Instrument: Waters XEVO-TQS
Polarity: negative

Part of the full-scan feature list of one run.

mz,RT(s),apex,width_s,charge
325.015,538,1.3e8,49,-
324.951,538,1.3e8,49,-
311.248,538,1.3e8,45,-
310.992,538,1.3e8,47,-
324.823,538,1.3e8,47,-
311.312,538,1.3e8,47,-
310.928,538,1.2e8,45,-
310.800,538,1.2e8,45,-
310.736,538,1.0e8,45,-
339.101,538,9.7e7,47,-
324.695,538,9.5e7,47,-
310.672,538,8.4e7,45,-
339.421,538,7.7e7,45,-
339.485,538,6.7e7,45,-
338.781,538,5.9e7,47,-
296.841,538,4.3e7,45,-
297.354,538,4.2e7,45,-
326.167,538,3.8e7,47,-
338.653,538,3.7e7,47,-
326.423,538,3.1e7,47,-
62.147,538,3.0e7,49,-
312.209,538,2.8e7,45,-
312.273,538,2.7e7,45,-
312.081,538,2.7e7,47,-
296.649,538,2.7e7,49,-
311.825,538,2.5e7,47,-
247.921,538,2.3e7,73,-
297.546,538,2.2e7,47,-
247.473,538,2.1e7,75,-
247.409,538,1.8e7,73,-
247.345,538,1.8e7,61,-
338.589,538,1.6e7,47,-
410.107,538,1.5e7,49,-
396.022,538,1.5e7,47,-
327.320,538,1.4e7,47,-
396.342,538,1.3e7,49,-
395.893,538,1.3e7,49,-
249.586,538,1.2e7,67,-
692.445,538,1.2e7,41,-
298.122,538,1.2e7,47,-
